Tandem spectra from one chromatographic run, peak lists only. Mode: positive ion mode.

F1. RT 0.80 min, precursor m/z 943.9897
Peak,mz,rel. int.
1,210.048,31
2,383.146,12
3,392.995,13
4,399.965,12
5,424.941,18
6,462.938,14
7,487.011,15
8,502.950,16
9,505.696,13
10,516.951,19
11,528.902,20
12,545.944,17
13,633.231,12
14,649.036,22
15,658.715,20
16,658.863,18
17,662.577,17
18,672.191,12
19,745.094,17
20,798.040,14
21,895.072,14
22,943.995,100

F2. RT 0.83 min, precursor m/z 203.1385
Peak,mz,rel. int.
1,125.871,5
2,132.104,100
3,139.968,34
4,141.956,39
5,143.933,47
6,156.142,37
7,156.958,54
8,157.135,60
9,181.948,59
10,187.101,22
11,203.136,76

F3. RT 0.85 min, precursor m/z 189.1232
Peak,mz,rel. int.
1,111.080,75
2,118.091,39
3,125.990,66
4,129.072,50
5,129.950,58
6,132.100,77
7,143.116,100
8,144.119,39
9,146.047,49
10,162.004,56
11,162.077,11
12,166.983,74
13,167.976,55
14,171.114,74

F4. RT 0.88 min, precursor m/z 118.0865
Peak,mz,rel. int.
1,102.053,14
2,118.086,100

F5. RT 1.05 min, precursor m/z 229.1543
Peak,mz,rel. int.
1,116.076,60
2,141.958,47
3,149.053,25
4,153.089,46
5,157.050,4
6,172.004,32
7,196.101,46
8,200.015,41
9,211.095,55
10,213.122,7
11,213.192,11
12,229.158,100

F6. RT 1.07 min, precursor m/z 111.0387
Peak,mz,rel. int.
1,79.018,100
2,87.003,60
3,99.017,48

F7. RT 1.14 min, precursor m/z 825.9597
Peak,mz,rel. int.
1,202.064,28
2,205.099,33
3,251.868,29
4,268.124,25
5,355.964,26
6,367.145,23
7,391.943,30
8,438.001,22
9,509.920,29
10,534.986,26
11,567.324,23
12,581.019,22
13,586.037,25
14,676.811,24
15,694.944,30
16,695.106,26
17,711.136,22
18,738.855,24
19,756.122,28
20,770.440,22
21,799.253,24
22,825.966,100

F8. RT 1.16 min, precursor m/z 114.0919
Peak,mz,rel. int.
1,102.533,2
2,114.090,100

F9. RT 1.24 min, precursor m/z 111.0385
Peak,mz,rel. int.
1,77.994,76
2,79.018,96
3,87.007,76
4,91.029,100
5,99.007,69

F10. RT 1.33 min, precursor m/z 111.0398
Peak,mz,rel. int.
1,79.017,54
2,87.008,70
3,88.020,100
4,97.025,79
5,99.011,77
6,106.031,68

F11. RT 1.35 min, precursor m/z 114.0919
Peak,mz,rel. int.
1,101.906,12
2,114.092,100

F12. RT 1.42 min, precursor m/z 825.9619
Peak,mz,rel. int.
1,138.053,35
2,199.094,26
3,200.941,31
4,236.017,24
5,245.888,38
6,248.914,35
7,263.904,31
8,268.876,21
9,353.949,28
10,357.955,29
11,469.923,35
12,534.352,44
13,561.916,31
14,579.930,29
15,581.924,29
16,583.979,22
17,631.741,24
18,694.420,26
19,720.032,32
20,747.081,29
21,790.013,21
22,825.961,100

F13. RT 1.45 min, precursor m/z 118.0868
Peak,mz,rel. int.
1,117.059,11
2,118.063,12
3,118.087,100
4,118.143,3

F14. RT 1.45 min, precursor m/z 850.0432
Peak,mz,rel. int.
1,167.973,26
2,234.958,26
3,239.136,35
4,391.030,17
5,411.940,18
6,471.970,25
7,520.809,23
8,583.969,24
9,607.981,17
10,656.960,25
11,658.964,19
12,667.909,19
13,675.958,20
14,698.065,24
15,745.908,19
16,756.745,19
17,762.965,35
18,777.879,19
19,807.915,19
20,808.004,100
21,822.313,21
22,850.041,35

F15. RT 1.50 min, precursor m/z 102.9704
Peak,mz,rel. int.
1,80.889,51
2,88.035,100
3,97.030,77
4,100.029,35

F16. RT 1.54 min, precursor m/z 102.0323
Peak,mz,rel. int.
1,79.017,60
2,82.016,32
3,88.021,100
4,97.027,36

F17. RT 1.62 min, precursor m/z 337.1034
Peak,mz,rel. int.
1,90.974,37
2,149.167,4
3,217.049,37
4,228.870,19
5,248.125,38
6,276.039,4
7,276.105,43
8,302.997,34
9,337.100,100

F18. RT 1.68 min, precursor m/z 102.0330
Peak,mz,rel. int.
1,83.080,22
2,88.023,100
3,97.027,59
4,97.047,35
5,98.027,44

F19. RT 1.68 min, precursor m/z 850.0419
Peak,mz,rel. int.
1,248.921,23
2,258.962,24
3,292.916,27
4,318.932,28
5,329.945,26
6,348.972,28
7,454.779,25
8,458.752,26
9,467.027,30
10,509.076,37
11,530.806,35
12,648.996,25
13,675.984,25
14,678.991,39
15,680.732,28
16,689.897,26
17,700.516,25
18,759.143,26
19,762.971,28
20,808.000,100
21,808.992,62
22,850.047,27

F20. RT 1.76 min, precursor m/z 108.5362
Peak,mz,rel. int.
1,89.505,45
2,90.946,20
3,97.514,39
4,98.510,100
5,98.646,16

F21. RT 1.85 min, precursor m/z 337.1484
Peak,mz,rel. int.
1,101.105,74
2,130.056,91
3,147.072,69
4,172.090,26
5,177.104,41
6,223.112,46
7,239.053,43
8,256.228,45
9,291.007,51
10,291.122,100
11,319.134,40
12,328.715,63
13,335.195,30
14,337.150,51

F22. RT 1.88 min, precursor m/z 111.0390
Peak,mz,rel. int.
1,79.109,38
2,87.007,99
3,93.076,65
4,99.014,100
5,99.075,23
6,105.012,100

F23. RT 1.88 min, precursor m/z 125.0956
Peak,mz,rel. int.
1,93.954,100
2,106.999,52
3,107.088,46
4,125.097,70

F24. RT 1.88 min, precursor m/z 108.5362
Peak,mz,rel. int.
1,81.520,40
2,87.006,100
3,97.513,77
4,98.511,55
5,99.077,15
6,99.503,20

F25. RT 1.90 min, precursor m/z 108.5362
Peak,mz,rel. int.
1,86.006,86
2,87.002,77
3,96.004,68
4,106.037,100

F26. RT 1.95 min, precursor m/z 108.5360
Peak,mz,rel. int.
1,87.003,100
2,90.948,72
3,100.869,48

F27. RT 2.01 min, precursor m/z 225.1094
Peak,mz,rel. int.
1,113.963,38
2,123.077,20
3,130.088,48
4,159.978,45
5,178.090,34
6,185.078,30
7,186.927,37
8,201.127,28
9,204.110,30
10,206.088,36
11,207.102,44
12,218.125,30
13,225.110,100

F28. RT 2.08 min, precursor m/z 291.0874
Peak,mz,rel. int.
1,115.046,28
2,123.043,31
3,139.037,73
4,139.069,32
5,143.057,32
6,146.056,33
7,159.125,37
8,166.060,100
9,181.113,30
10,182.086,41
11,188.072,62
12,195.031,37
13,205.091,35
14,207.070,31
15,211.945,30
16,230.972,32
17,250.945,42
18,254.189,35
19,273.073,33
20,278.141,46
21,279.907,29
22,291.090,51

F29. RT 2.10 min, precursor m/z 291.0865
Peak,mz,rel. int.
1,88.040,48
2,115.050,40
3,120.083,43
4,123.045,68
5,124.054,57
6,132.077,39
7,139.039,100
8,140.045,54
9,147.046,52
10,161.065,47
11,163.038,37
12,165.056,60
13,188.073,57
14,205.096,53
15,207.063,39
16,213.131,43
17,215.094,57
18,227.897,39
19,245.084,42
20,246.120,53
21,255.160,52
22,273.081,76

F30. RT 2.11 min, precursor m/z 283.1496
Peak,mz,rel. int.
1,85.101,53
2,136.059,52
3,158.999,39
4,165.047,47
5,168.131,49
6,187.169,47
7,188.068,44
8,191.076,27
9,194.063,26
10,196.032,44
11,207.063,26
12,219.072,47
13,223.136,21
14,224.105,14
15,239.020,30
16,247.268,46
17,248.899,31
18,267.142,42
19,267.178,42
20,283.151,100

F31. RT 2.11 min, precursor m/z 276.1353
Peak,mz,rel. int.
1,115.078,46
2,130.063,59
3,139.041,50
4,159.085,28
5,162.042,100
6,162.060,19
7,167.114,50
8,177.125,25
9,179.102,64
10,203.030,55
11,205.093,44
12,206.114,34
13,213.067,43
14,223.142,51
15,241.145,65
16,247.086,6
17,253.157,42
18,257.059,36
19,258.122,26
20,271.202,17

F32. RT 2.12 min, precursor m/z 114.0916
Peak,mz,rel. int.
1,113.029,15
2,114.054,24
3,114.092,100
4,114.197,7

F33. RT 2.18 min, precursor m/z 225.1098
Peak,mz,rel. int.
1,93.064,11
2,134.091,8
3,161.145,5
4,179.981,31
5,183.982,25
6,192.033,24
7,207.100,19
8,209.141,26
9,212.064,21
10,214.153,32
11,225.111,100

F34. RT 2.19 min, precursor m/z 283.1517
Peak,mz,rel. int.
1,95.060,13
2,104.012,2
3,139.107,18
4,148.074,19
5,151.147,14
6,172.100,2
7,177.112,14
8,196.059,17
9,213.180,19
10,219.133,19
11,220.052,13
12,222.189,8
13,242.180,18
14,245.137,21
15,248.996,16
16,272.038,5
17,283.150,100

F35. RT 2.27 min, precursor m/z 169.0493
Peak,mz,rel. int.
1,109.035,27
2,111.047,28
3,125.059,32
4,126.960,31
5,141.052,19
6,145.061,28
7,147.053,31
8,150.196,19
9,151.042,22
10,151.060,25
11,151.096,39
12,152.095,25
13,169.052,100

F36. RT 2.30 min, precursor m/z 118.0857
Peak,mz,rel. int.
1,116.965,13
2,117.315,13
3,118.087,100
4,118.191,4

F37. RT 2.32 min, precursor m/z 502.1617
Peak,mz,rel. int.
1,101.069,40
2,127.038,41
3,133.068,48
4,137.061,98
5,159.092,58
6,196.073,50
7,207.151,59
8,245.090,44
9,273.068,44
10,279.747,52
11,303.129,43
12,317.085,50
13,369.121,44
14,411.287,41
15,438.912,65
16,446.054,45
17,457.075,44
18,471.122,77
19,471.264,45
20,495.218,50
21,499.781,52
22,502.156,100

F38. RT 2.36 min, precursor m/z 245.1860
Peak,mz,rel. int.
1,86.097,81
2,99.077,23
3,110.102,19
4,114.056,22
5,132.031,37
6,132.108,31
7,133.036,23
8,139.076,27
9,143.093,23
10,147.115,24
11,153.090,26
12,159.062,22
13,167.073,24
14,169.122,24
15,177.099,20
16,194.085,20
17,209.119,31
18,210.094,31
19,211.134,83
20,229.105,23
21,243.137,20
22,245.189,100

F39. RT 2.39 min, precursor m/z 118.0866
Peak,mz,rel. int.
1,117.963,12
2,118.087,100
3,118.165,6

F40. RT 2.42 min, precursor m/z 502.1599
Peak,mz,rel. int.
1,132.100,40
2,177.096,35
3,179.073,36
4,199.097,38
5,210.045,34
6,214.899,57
7,221.044,43
8,231.050,35
9,232.103,43
10,239.136,54
11,245.140,34
12,261.075,36
13,262.155,46
14,283.169,41
15,335.133,46
16,387.137,43
17,457.169,36
18,459.190,50
19,473.230,58
20,499.235,39
21,500.212,34
22,502.156,100

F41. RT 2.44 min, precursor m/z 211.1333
Peak,mz,rel. int.
1,89.056,41
2,99.041,42
3,105.041,30
4,108.983,60
5,123.969,47
6,149.058,85
7,152.107,48
8,153.097,76
9,154.092,45
10,155.068,31
11,155.118,59
12,165.049,51
13,169.127,48
14,171.986,49
15,175.102,62
16,193.065,30
17,193.120,100
18,195.126,72
19,200.057,84

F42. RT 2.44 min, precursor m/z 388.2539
Peak,mz,rel. int.
1,89.058,59
2,118.089,69
3,159.090,100
4,173.072,52
5,173.129,71
6,182.107,67
7,187.031,70
8,208.074,63
9,239.176,80
10,248.116,65
11,283.176,64
12,308.164,61
13,330.097,65
14,334.984,55
15,341.216,56
16,345.119,86
17,351.165,54
18,354.200,55
19,360.246,65
20,362.206,64
21,368.220,73
22,371.152,55

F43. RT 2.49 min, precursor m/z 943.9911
Peak,mz,rel. int.
1,193.087,40
2,236.139,35
3,267.158,41
4,271.098,45
5,291.031,41
6,292.086,46
7,301.162,35
8,316.140,38
9,343.128,35
10,380.912,38
11,382.026,47
12,409.105,37
13,423.127,49
14,465.143,39
15,516.238,38
16,655.321,35
17,702.522,38
18,724.927,45
19,733.926,43
20,756.325,37
21,851.307,41
22,943.992,100

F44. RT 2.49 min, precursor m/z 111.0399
Peak,mz,rel. int.
1,96.007,100
2,99.013,65
3,111.036,68

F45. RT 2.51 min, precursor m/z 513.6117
Peak,mz,rel. int.
1,78.101,36
2,141.107,36
3,159.110,33
4,181.095,34
5,186.135,39
6,196.110,34
7,241.139,49
8,253.090,32
9,315.098,36
10,315.162,41
11,325.142,35
12,337.203,34
13,341.135,35
14,344.053,36
15,348.176,33
16,369.675,35
17,381.215,33
18,439.250,33
19,469.268,39
20,499.181,35
21,508.261,33
22,513.608,100

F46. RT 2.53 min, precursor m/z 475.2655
Peak,mz,rel. int.
1,129.102,44
2,141.104,35
3,144.122,46
4,151.038,37
5,159.115,56
6,168.115,45
7,182.078,37
8,215.135,42
9,253.092,100
10,263.138,35
11,347.113,38
12,380.109,36
13,409.177,34
14,422.240,40
15,427.127,38
16,431.898,43
17,451.213,40
18,469.174,35
19,469.255,34
20,472.175,41
21,473.109,38
22,475.263,35

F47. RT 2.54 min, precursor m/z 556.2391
Peak,mz,rel. int.
1,139.046,31
2,181.047,32
3,186.121,31
4,204.121,34
5,205.056,32
6,209.080,43
7,210.123,29
8,219.066,28
9,248.115,29
10,268.072,31
11,269.078,31
12,283.114,37
13,299.189,36
14,347.148,100
15,377.162,40
16,380.156,38
17,421.142,34
18,432.675,31
19,537.274,30
20,541.808,39
21,545.767,31
22,550.962,35

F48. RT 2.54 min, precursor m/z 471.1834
Peak,mz,rel. int.
1,116.067,57
2,123.042,49
3,130.065,60
4,134.045,49
5,143.113,64
6,166.021,58
7,212.120,80
8,232.073,49
9,234.115,49
10,241.114,60
11,247.114,62
12,283.117,61
13,283.154,88
14,338.178,54
15,352.149,49
16,355.222,51
17,382.131,57
18,401.095,50
19,439.471,68
20,452.224,50
21,469.243,50
22,471.184,100

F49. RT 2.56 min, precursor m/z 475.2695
Peak,mz,rel. int.
1,95.089,34
2,107.051,31
3,128.055,29
4,129.106,38
5,132.100,32
6,159.118,33
7,179.107,32
8,186.096,35
9,212.119,32
10,214.127,29
11,241.160,36
12,243.139,36
13,292.120,31
14,297.160,33
15,305.080,28
16,306.150,30
17,414.256,30
18,415.098,30
19,436.239,35
20,472.750,31
21,473.295,33
22,475.272,100

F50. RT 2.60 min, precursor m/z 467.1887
Peak,mz,rel. int.
1,101.019,8
2,110.081,8
3,137.093,11
4,159.132,10
5,167.066,8
6,184.076,11
7,186.050,8
8,220.138,9
9,225.079,9
10,246.893,8
11,265.144,9
12,267.154,9
13,268.082,12
14,268.156,9
15,269.108,9
16,272.189,10
17,283.153,14
18,401.939,8
19,432.121,8
20,452.929,15
21,462.130,9
22,467.188,100

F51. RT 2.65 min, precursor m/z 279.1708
Peak,mz,rel. int.
1,84.047,39
2,86.098,83
3,87.099,42
4,115.071,33
5,119.083,43
6,139.055,52
7,141.092,31
8,149.019,80
9,161.046,38
10,167.096,28
11,169.088,28
12,171.129,39
13,191.111,33
14,195.142,73
15,201.043,43
16,202.073,42
17,216.130,34
18,231.114,31
19,252.162,35
20,259.077,37
21,263.128,64
22,279.175,100

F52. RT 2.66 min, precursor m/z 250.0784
Peak,mz,rel. int.
1,93.072,60
2,107.051,54
3,141.090,47
4,142.976,41
5,143.104,70
6,149.094,42
7,153.067,44
8,153.112,46
9,157.958,46
10,171.095,52
11,175.062,58
12,175.102,50
13,187.055,52
14,193.059,52
15,194.047,50
16,210.991,43
17,215.129,48
18,222.113,46
19,222.187,61
20,232.124,40
21,240.112,47
22,250.079,100

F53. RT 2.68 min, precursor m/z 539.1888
Peak,mz,rel. int.
1,110.071,20
2,136.075,16
3,146.052,16
4,172.991,21
5,175.034,18
6,181.079,19
7,192.130,17
8,195.100,17
9,207.103,19
10,213.119,17
11,214.101,16
12,243.118,19
13,245.925,17
14,249.169,22
15,267.155,19
16,281.138,29
17,347.157,16
18,414.944,17
19,419.133,16
20,426.150,18
21,532.249,17
22,539.188,100

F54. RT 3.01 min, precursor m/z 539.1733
Peak,mz,rel. int.
1,120.107,48
2,181.049,68
3,197.080,46
4,199.054,40
5,209.118,40
6,219.107,63
7,221.133,39
8,233.164,39
9,235.047,40
10,261.084,44
11,270.992,44
12,299.151,41
13,300.142,45
14,332.097,41
15,343.105,45
16,384.220,39
17,449.251,49
18,449.664,40
19,495.165,44
20,507.176,39
21,527.002,40
22,537.178,100

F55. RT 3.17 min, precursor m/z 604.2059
Peak,mz,rel. int.
1,94.043,20
2,101.071,15
3,182.099,18
4,189.102,17
5,193.048,17
6,205.091,19
7,297.119,15
8,309.097,20
9,319.129,17
10,342.160,20
11,349.197,18
12,353.068,17
13,419.166,17
14,435.193,15
15,437.186,17
16,440.143,25
17,441.144,23
18,486.998,16
19,495.701,20
20,561.177,17
21,601.533,20
22,604.206,100

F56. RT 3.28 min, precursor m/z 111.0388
Peak,mz,rel. int.
1,79.016,89
2,87.005,21
3,96.006,92
4,98.962,79
5,99.013,100

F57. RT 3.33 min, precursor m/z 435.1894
Peak,mz,rel. int.
1,107.051,18
2,108.074,17
3,121.065,13
4,133.073,16
5,139.050,21
6,139.097,14
7,204.076,16
8,207.100,15
9,217.093,16
10,221.837,13
11,225.160,19
12,253.151,14
13,271.062,13
14,324.175,15
15,333.240,17
16,399.258,15
17,401.228,13
18,417.158,14
19,419.190,17
20,421.146,15
21,433.288,13
22,435.191,100

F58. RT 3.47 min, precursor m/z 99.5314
Peak,mz,rel. int.
1,91.029,44
2,97.029,100
3,99.534,71

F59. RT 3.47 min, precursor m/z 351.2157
Peak,mz,rel. int.
1,135.118,20
2,181.049,15
3,185.113,16
4,189.113,13
5,191.106,13
6,193.095,13
7,193.145,18
8,205.076,16
9,213.165,17
10,217.152,14
11,233.076,17
12,271.101,13
13,298.172,15
14,305.094,14
15,311.197,15
16,313.147,22
17,315.201,14
18,316.200,14
19,317.131,13
20,336.342,13
21,349.202,13
22,351.212,100

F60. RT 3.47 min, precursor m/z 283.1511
Peak,mz,rel. int.
1,154.161,6
2,167.068,27
3,175.112,20
4,195.948,28
5,205.128,27
6,206.117,21
7,218.037,17
8,219.072,19
9,231.873,24
10,239.146,32
11,243.047,9
12,249.153,38
13,250.146,12
14,262.100,28
15,265.096,25
16,265.147,17
17,265.170,23
18,266.009,33
19,267.122,28
20,268.189,31
21,283.153,100

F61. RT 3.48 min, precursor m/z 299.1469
Peak,mz,rel. int.
1,109.066,68
2,137.100,44
3,139.093,48
4,150.062,54
5,155.106,61
6,161.097,51
7,163.043,41
8,163.109,43
9,179.104,39
10,181.105,41
11,193.070,42
12,200.153,53
13,201.127,40
14,221.118,39
15,221.148,42
16,245.038,74
17,247.146,42
18,276.102,50
19,280.190,54
20,281.179,50
21,283.157,100
22,299.148,90

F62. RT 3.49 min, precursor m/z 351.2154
Peak,mz,rel. int.
1,86.063,12
2,89.062,14
3,140.070,13
4,150.067,11
5,153.062,14
6,153.124,14
7,161.102,10
8,179.073,14
9,208.065,10
10,209.110,12
11,236.904,15
12,241.142,9
13,262.123,11
14,274.341,11
15,286.222,13
16,303.066,15
17,320.097,10
18,327.067,10
19,331.677,14
20,332.815,9
21,341.708,12
22,351.213,100

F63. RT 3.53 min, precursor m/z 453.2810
Peak,mz,rel. int.
1,131.067,43
2,136.075,35
3,149.058,35
4,151.038,37
5,167.068,44
6,168.069,39
7,179.062,34
8,187.112,34
9,228.123,37
10,265.099,49
11,271.019,34
12,286.875,34
13,289.104,34
14,290.187,35
15,302.095,34
16,329.148,36
17,345.167,37
18,418.174,38
19,433.217,41
20,451.226,52
21,451.262,85
22,453.277,100

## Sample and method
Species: Homo sapiens
Instrument: maXis
Sample: time: week 9; method: C18 positive ESI, maXis Q-TOF; clinical group: healthy; treatment: personal products resumed; material: skin swab, Foot
Study: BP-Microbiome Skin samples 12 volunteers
